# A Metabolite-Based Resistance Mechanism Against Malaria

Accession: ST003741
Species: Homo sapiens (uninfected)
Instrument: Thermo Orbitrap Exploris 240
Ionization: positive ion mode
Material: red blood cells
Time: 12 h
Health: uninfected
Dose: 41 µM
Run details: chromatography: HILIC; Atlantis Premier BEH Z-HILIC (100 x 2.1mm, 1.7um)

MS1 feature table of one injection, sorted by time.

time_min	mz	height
3.28	219.136	1.6e5
3.28	69.045	7.1e4
3.30	195.122	4.5e5
3.30	185.128	9.3e4
3.30	85.028	6.0e4
3.31	76.039	2.9e5
3.31	194.117	1.9e5
3.31	115.069	8.5e4
3.33	218.132	2.6e5
3.34	83.060	2.6e5
3.34	61.084	7.2e4
3.36	111.091	2.4e5
3.37	60.081	3.3e5
3.37	130.159	2.7e5
3.39	61.048	1.6e5
3.40	123.055	1.8e5
3.40	88.075	1.3e5
3.42	84.081	1.6e5
3.42	375.321	8.7e4
3.43	374.301	8.1e4
3.45	194.117	1.9e5
3.46	160.133	5.2e4
3.53	224.164	6.5e4
3.53	191.110	6.2e4
3.54	104.119	8.1e4
3.54	104.091	5.8e4
3.57	104.103	3.5e5
3.57	104.078	6.5e4
3.57	198.106	5.7e4
3.59	76.039	2.8e5
3.59	149.117	5.5e4
3.63	147.117	2.0e5
3.63	60.081	6.8e4
3.65	276.101	7.5e4
3.66	76.039	2.8e5
3.68	105.109	1.6e5
3.68	279.133	6.2e4
3.71	207.206	9.8e4
3.77	104.093	1.5e5
3.79	130.097	1.0e5
3.80	284.206	1.3e5
3.83	194.117	1.1e5
3.90	214.143	1.3e5
3.91	237.046	9.7e4
3.93	708.510	6.8e4
3.96	83.060	2.4e5
3.99	198.149	9.3e4
3.99	160.128	5.3e4
4.02	243.183	7.6e4
4.02	292.096	6.9e4
4.03	194.117	1.9e5
4.03	160.128	9.8e4
4.03	281.149	8.6e4
4.07	130.159	2.7e5
4.08	206.121	1.3e5
4.10	194.117	1.8e5
4.11	76.039	2.9e5
4.11	174.149	8.1e4
4.13	259.123	7.5e4
4.13	161.130	7.5e4
4.13	246.133	5.4e4
4.14	101.059	2.4e5
4.14	273.138	1.7e5
4.14	263.139	9.6e4
4.14	388.316	6.4e4
4.16	160.129	1.2e5
4.17	269.088	4.3e5
4.17	374.301	3.0e5
4.17	291.070	2.0e5
4.17	375.321	1.7e5
4.17	144.982	1.4e5
4.17	201.975	1.1e5
4.17	287.154	8.4e4
4.17	654.131	6.8e4
4.17	202.973	5.6e4
4.17	152.118	5.5e4
4.19	137.046	4.3e5
4.19	102.128	1.5e5
4.19	651.145	8.4e4
4.19	146.980	6.6e4
4.19	107.967	6.1e4
4.21	307.043	1.6e5
4.21	393.338	1.0e5
4.21	313.125	9.1e4
4.21	272.233	6.6e4
4.22	123.941	5.9e4
4.24	160.129	1.2e5
4.24	162.137	8.0e4
4.28	130.159	2.4e5
4.33	83.060	2.3e5
4.33	160.129	9.6e4
4.33	160.137	8.1e4
4.33	160.139	5.2e4
4.36	61.048	1.3e5
4.41	194.117	1.9e5
4.44	76.039	2.9e5
4.45	237.046	7.5e4
4.47	184.108	6.7e4
4.48	130.159	2.7e5
4.48	111.055	5.0e4
4.50	88.075	1.5e5
4.52	194.117	1.8e5
4.56	260.124	8.9e4
4.58	60.044	5.5e5
4.58	118.086	2.9e5
4.61	130.159	2.6e5
4.61	72.081	1.2e5
4.62	195.122	4.5e5
4.62	100.112	1.3e5
4.65	707.490	9.6e4
4.67	185.983	2.0e5
4.69	126.101	4.9e5
4.69	139.119	2.6e5
4.69	166.081	5.4e4
4.70	60.044	5.5e5
4.70	246.090	5.4e5
4.70	130.159	2.4e5
4.70	151.096	7.0e4
4.70	268.072	6.5e4
4.72	205.120	1.4e5
4.72	166.081	6.7e4
4.73	60.044	4.9e5
4.73	192.123	3.2e5
4.73	173.109	2.2e5
4.73	196.126	5.7e4
4.75	152.056	3.8e5
4.76	284.046	8.9e4
4.76	706.218	6.2e4
4.78	167.083	6.8e4
4.78	615.183	6.6e4
4.78	260.106	5.3e4
4.79	200.128	3.5e5
4.81	106.086	4.1e5
4.81	281.149	2.1e5
4.81	788.277	7.2e4
4.81	501.362	5.5e4
4.82	171.103	4.0e5
4.82	205.120	2.7e5
4.82	341.243	6.0e4
4.84	166.091	1.6e5
4.84	495.342	9.6e4
4.84	172.111	9.4e4
4.84	184.144	6.0e4
4.86	79.021	5.6e5
4.86	152.056	4.8e5
4.86	302.116	4.1e5
4.86	149.059	1.7e5
4.86	196.094	1.1e5
4.86	131.049	8.9e4
4.86	172.102	7.6e4
4.86	103.054	6.3e4
4.86	681.482	6.1e4
4.86	156.113	5.4e4
4.87	60.044	5.1e5
4.87	174.038	4.2e5
4.89	781.254	3.5e5
4.89	137.071	3.3e5
4.89	787.274	1.9e5
4.89	365.127	1.2e5
4.89	168.069	1.2e5
4.89	336.169	7.5e4
4.89	288.253	6.1e4
4.89	354.311	6.0e4
4.89	173.103	5.8e4
4.89	268.011	5.2e4
4.90	173.109	3.8e5
4.90	121.084	2.6e5
4.90	167.083	9.2e4
4.90	210.049	7.8e4
4.90	155.080	7.4e4
4.90	244.190	6.6e4
4.90	294.128	5.8e4
4.92	205.120	5.1e5
4.92	88.075	1.4e5
4.92	172.101	1.1e5
4.92	133.099	8.8e4
4.92	125.097	5.9e4
4.92	353.100	5.9e4
4.92	102.090	5.2e4
4.93	172.133	4.8e5
4.93	132.098	2.1e5
4.93	224.128	1.5e5
4.93	168.093	1.2e5
4.93	216.070	5.1e4
4.95	171.103	4.2e5
4.95	205.128	3.7e5
4.95	166.082	9.3e4
4.95	212.106	6.1e4
4.96	204.110	1.9e5
4.96	204.138	1.4e5
4.96	182.128	1.1e5
4.96	198.160	6.3e4
4.96	212.164	5.6e4
4.96	759.220	5.1e4
4.98	204.113	4.7e5
4.98	120.102	9.4e4
4.98	663.452	6.9e4
4.98	277.104	5.7e4
4.98	94.065	5.3e4
4.99	123.055	1.8e5
5.01	85.028	3.0e5
5.01	204.134	2.9e5
5.01	133.099	1.4e5
5.01	204.084	1.3e5
5.01	70.065	5.2e4
5.02	92.110	4.8e5
5.04	680.479	1.1e5
5.04	234.026	7.5e4
5.05	158.117	4.3e5
5.05	461.357	2.3e5
5.05	173.128	1.0e5
5.05	162.112	8.5e4
5.07	85.028	2.0e5
5.07	134.106	1.9e5
5.07	85.027	1.5e5
5.07	89.071	5.4e4
5.07	332.337	5.1e4
5.09	794.546	1.0e5
5.09	102.090	6.7e4
5.09	181.988	5.3e4
5.10	145.049	2.0e5
5.10	341.097	5.2e4
5.12	204.078	8.7e4
5.12	319.116	8.0e4
5.12	204.098	7.8e4
5.13	114.066	2.0e5
5.13	407.238	1.9e5
5.13	619.162	1.8e5
5.13	170.117	1.6e5
5.13	218.094	7.0e4
5.15	204.111	3.2e5
5.15	138.115	3.0e5
5.15	204.082	1.7e5
5.15	204.136	1.7e5
5.15	204.142	1.4e5
5.15	243.170	1.1e5
5.15	754.286	1.0e5
5.15	275.053	8.8e4
5.15	198.160	8.0e4
5.15	244.190	5.7e4
5.15	256.300	5.4e4
5.16	185.983	3.3e5
5.16	133.099	2.1e5
5.16	319.222	8.0e4
5.16	462.361	7.5e4
5.16	223.988	5.1e4
5.18	307.043	7.1e4
5.19	76.039	3.6e5
5.19	620.165	7.7e4
5.19	700.136	7.6e4
5.19	176.065	7.0e4
5.21	90.055	1.8e5
5.21	188.128	1.4e5
5.21	204.199	8.5e4
5.22	204.133	3.3e5
5.22	83.060	2.4e5
5.22	204.153	7.2e4
5.24	242.079	1.0e5
5.24	139.122	9.3e4
5.24	226.180	6.4e4
5.25	171.149	3.1e5
5.25	204.047	6.8e4
5.27	144.102	3.4e5
5.27	202.143	2.7e5
5.27	173.136	1.4e5
5.27	160.096	8.7e4
5.27	240.152	6.4e4
5.28	195.122	4.1e5
5.28	104.107	1.5e5
5.28	226.105	6.7e4
5.30	133.105	5.4e5
5.30	100.112	1.2e5
5.30	61.039	1.1e5
5.32	184.985	2.7e5
5.32	374.301	1.2e5
5.32	142.086	1.1e5
5.33	195.122	3.9e5
5.33	76.039	3.2e5
5.33	166.086	1.7e5
5.33	159.149	1.1e5
5.33	336.169	6.9e4
5.35	60.044	3.3e5
5.35	397.153	7.5e4
5.35	122.071	6.2e4
5.36	192.123	4.8e5
5.36	98.071	5.2e4
5.38	144.097	1.4e5
5.38	260.106	1.1e5
5.38	262.085	6.0e4
5.39	243.279	6.6e4
5.41	133.099	9.4e4
5.42	330.088	1.1e5
5.42	217.154	6.1e4
5.45	79.021	3.6e5
5.45	144.096	2.0e5
5.45	347.217	8.5e4
5.45	294.128	8.3e4
5.45	144.125	6.3e4
5.45	287.154	5.8e4
5.47	260.124	1.3e5
5.50	144.097	5.5e5
5.50	275.053	6.7e4
5.52	747.270	3.4e5
5.55	461.358	1.7e5
5.55	144.078	1.0e5
5.55	368.219	6.6e4
5.55	116.082	6.4e4
5.55	259.176	6.3e4
5.55	754.287	6.0e4
5.55	280.137	5.4e4
5.56	192.039	6.5e4
5.56	317.089	5.1e4
5.58	138.116	2.9e5
5.58	69.070	2.1e5
5.58	133.099	1.9e5
5.58	748.273	1.8e5
5.58	219.170	6.2e4
5.58	357.072	5.6e4
5.59	144.127	8.7e4
5.59	144.147	7.5e4
5.59	794.546	6.6e4
5.59	144.117	5.6e4
5.61	145.099	4.1e5
5.61	234.027	8.5e4
5.61	341.097	5.4e4
5.62	132.105	4.1e5
5.62	122.071	1.2e5
5.62	260.053	8.2e4
5.62	196.133	7.3e4
5.62	257.007	7.2e4
5.62	138.122	5.3e4
5.64	76.039	3.0e5
5.64	175.086	6.6e4
5.64	204.086	6.4e4
5.65	279.133	3.0e5
5.65	309.178	1.2e5
5.65	319.116	1.1e5
5.65	325.152	8.4e4
5.65	244.079	6.2e4
5.65	298.273	5.2e4
5.67	177.131	4.9e5
5.67	408.206	3.7e5
5.67	130.086	2.1e5
5.67	122.071	1.4e5
5.69	166.084	4.6e5
5.69	144.108	3.2e5
5.69	144.079	1.7e5
5.69	84.080	1.2e5
5.69	314.057	8.4e4
5.69	309.118	7.2e4
5.69	266.108	5.9e4
5.70	759.270	1.4e5
5.70	274.122	1.3e5
5.72	176.122	7.3e4
5.72	275.196	6.4e4
5.73	145.099	4.3e5
5.73	111.091	3.6e5
5.73	329.206	3.3e5
5.73	319.222	1.2e5
5.75	195.122	3.6e5
5.75	194.117	2.7e5
5.75	178.132	8.1e4
5.75	84.081	6.0e4
5.78	177.125	5.7e4
5.79	277.104	1.5e5
5.79	178.086	8.0e4
5.81	79.021	2.5e5
5.84	195.122	3.7e5
5.84	194.117	3.3e5
5.86	118.082	2.7e5
5.86	159.091	1.3e5
5.86	118.066	6.4e4
5.87	118.083	4.8e5
5.87	261.180	3.6e5
5.87	214.143	8.0e4
5.87	293.207	5.3e4
5.89	76.039	2.0e5
5.89	226.143	1.1e5
5.89	190.089	6.2e4
5.89	212.149	5.1e4
5.90	118.102	8.3e4
5.92	164.128	1.2e5
5.92	146.165	9.9e4
5.93	184.985	3.0e5
5.93	140.068	2.9e5
5.95	162.123	4.6e5
5.95	194.117	3.6e5
5.98	189.131	1.9e5
5.98	76.039	1.8e5
5.98	118.068	1.4e5
5.98	251.185	1.1e5
5.99	733.254	5.9e4
6.01	118.103	1.4e5
6.01	508.002	9.3e4
6.03	118.069	1.6e5
6.03	118.096	7.0e4
6.04	90.055	1.8e5
6.04	301.211	6.4e4
6.06	273.121	1.8e5
6.06	296.083	6.3e4
